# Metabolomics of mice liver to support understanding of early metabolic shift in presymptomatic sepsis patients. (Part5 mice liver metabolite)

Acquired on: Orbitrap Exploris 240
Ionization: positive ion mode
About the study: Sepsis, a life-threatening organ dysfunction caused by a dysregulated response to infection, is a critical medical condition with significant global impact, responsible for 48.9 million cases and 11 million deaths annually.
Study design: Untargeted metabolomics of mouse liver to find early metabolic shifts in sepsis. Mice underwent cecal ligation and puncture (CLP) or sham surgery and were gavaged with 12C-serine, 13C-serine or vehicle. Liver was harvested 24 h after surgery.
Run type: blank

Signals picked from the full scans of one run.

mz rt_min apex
522.597 13.12 6.0e4
632.277 13.12 5.7e4
268.227 13.12 5.5e4
759.224 13.12 5.4e4
579.362 13.13 8.0e4
491.309 13.13 7.5e4
512.415 13.13 7.2e4
804.490 13.13 6.4e4
142.086 13.13 5.4e4
521.829 13.14 6.4e4
565.855 13.15 8.3e4
337.932 13.15 6.6e4
148.097 13.15 5.2e4
237.148 13.15 4.8e4
469.296 13.16 7.6e4
296.899 13.16 6.5e4
287.149 13.18 6.8e4
190.988 13.18 6.3e4
199.133 13.18 6.1e4
288.290 13.18 5.9e4
300.290 13.18 5.9e4
454.767 13.18 4.4e4
672.525 13.19 1.2e5
337.272 13.19 7.2e4
230.183 13.19 6.0e4
434.852 13.20 8.3e4
628.499 13.21 1.8e5
129.048 13.21 6.4e4
257.248 13.21 6.0e4
121.954 13.21 5.8e4
246.178 13.21 5.7e4
211.094 13.21 5.2e4
241.143 13.21 4.7e4
174.962 13.22 7.5e4
347.126 13.22 7.2e4
184.133 13.22 6.2e4
591.496 13.22 5.5e4
343.296 13.22 4.9e4
528.768 13.23 6.6e4
744.454 13.23 5.6e4
453.398 13.23 5.6e4
691.351 13.23 5.5e4
67.054 13.23 5.4e4
502.840 13.23 5.0e4
629.503 13.24 8.7e4
331.889 13.24 8.5e4
272.258 13.24 7.3e4
89.964 13.24 6.7e4
106.086 13.24 6.5e4
571.429 13.24 5.7e4
614.484 13.24 5.2e4
584.473 13.25 2.2e5
135.117 13.25 8.8e4
350.327 13.25 6.8e4
278.246 13.25 6.3e4
352.160 13.25 6.1e4
119.085 13.25 5.7e4
601.375 13.26 6.8e4
213.160 13.27 7.7e4
88.022 13.27 6.0e4
177.956 13.27 5.9e4
595.372 13.27 5.5e4
513.824 13.28 7.2e4
518.813 13.28 7.1e4
369.240 13.28 6.2e4
541.451 13.30 9.7e4
585.477 13.30 7.7e4
656.495 13.30 7.7e4
193.970 13.30 7.4e4
96.044 13.30 7.2e4
684.203 13.30 6.4e4
402.358 13.30 6.3e4
113.096 13.30 6.3e4
88.087 13.30 4.9e4
87.084 13.31 2.4e5
153.127 13.32 6.1e4
716.438 13.32 6.0e4
299.162 13.32 4.5e4
540.447 13.33 2.6e5
199.133 13.33 6.6e4
565.855 13.33 6.1e4
268.227 13.33 5.7e4
315.253 13.33 5.0e4
380.337 13.34 6.2e4
653.408 13.34 6.1e4
343.296 13.34 5.9e4
294.920 13.35 3.4e5
148.977 13.35 1.1e5
181.987 13.35 7.6e4
123.055 13.35 7.5e4
229.143 13.35 7.0e4
502.839 13.35 7.0e4
233.175 13.35 7.0e4
246.178 13.35 7.0e4
472.780 13.35 6.6e4
552.483 13.35 6.2e4
206.988 13.35 5.7e4
230.890 13.36 7.2e4
446.802 13.36 5.9e4
237.185 13.36 5.6e4
121.954 13.36 5.3e4
135.080 13.36 5.1e4
133.959 13.36 4.9e4
87.077 13.37 2.5e5
477.301 13.37 1.1e5
551.345 13.37 7.5e4
543.842 13.37 6.1e4
397.272 13.37 6.0e4
97.101 13.37 6.0e4
361.222 13.37 5.6e4
469.329 13.37 5.2e4
142.086 13.37 5.0e4
281.211 13.37 4.7e4
481.817 13.38 9.0e4
483.817 13.38 8.0e4
67.054 13.38 5.6e4
415.211 13.39 7.8e4
359.243 13.39 7.0e4
496.421 13.41 2.6e5
612.468 13.41 1.0e5
513.322 13.42 9.0e4
237.221 13.42 7.6e4
336.326 13.42 5.9e4
573.359 13.42 5.8e4
440.869 13.42 5.4e4
196.126 13.42 5.1e4
759.223 13.42 4.9e4
87.077 13.43 3.2e5
154.123 13.43 7.5e4
503.799 13.43 6.9e4
114.055 13.43 6.7e4
313.310 13.43 6.2e4
225.111 13.43 5.8e4
153.127 13.43 5.6e4
73.969 13.44 6.5e4
477.803 13.44 5.1e4
320.921 13.44 5.0e4
522.754 13.44 5.0e4
452.395 13.45 2.3e5
246.863 13.45 8.3e4
564.359 13.45 8.1e4
85.101 13.45 7.2e4
282.204 13.45 5.7e4
591.496 13.45 5.6e4
193.122 13.46 7.6e4
103.050 13.46 6.5e4
332.290 13.46 5.7e4
220.935 13.46 5.6e4
637.469 13.46 5.4e4
133.959 13.46 5.2e4
288.290 13.46 5.2e4
268.227 13.47 6.4e4
538.539 13.47 5.4e4
601.375 13.48 7.3e4
144.983 13.48 7.2e4
172.170 13.48 6.9e4
684.204 13.48 6.7e4
88.039 13.48 5.9e4
408.368 13.49 1.0e5
600.698 13.49 6.9e4
244.227 13.49 6.1e4
155.047 13.49 5.3e4
568.442 13.50 1.2e5
587.868 13.50 6.5e4
556.530 13.50 5.1e4
309.241 13.50 5.0e4
495.224 13.52 7.8e4
135.102 13.52 7.5e4
631.393 13.52 7.5e4
193.159 13.52 6.8e4
554.411 13.52 6.5e4
365.303 13.53 7.1e4
158.118 13.53 7.1e4
270.279 13.53 6.9e4
614.484 13.53 6.9e4
144.102 13.53 6.6e4
183.174 13.53 6.6e4
348.311 13.53 6.5e4
446.801 13.53 5.9e4
427.391 13.54 1.8e5
758.222 13.54 7.9e4
518.813 13.54 7.4e4
691.351 13.54 7.2e4
70.073 13.54 6.9e4
579.362 13.54 6.7e4
595.372 13.54 6.7e4
440.268 13.55 6.0e4
549.507 13.55 5.8e4
532.711 13.55 5.6e4
163.075 13.56 7.7e4
514.790 13.56 5.3e4
121.954 13.56 4.8e4
471.796 13.57 1.7e5
303.289 13.57 1.4e5
279.232 13.57 7.2e4
313.178 13.57 6.8e4
703.214 13.58 7.8e4
197.117 13.58 7.2e4
237.185 13.58 6.7e4
106.086 13.58 5.5e4
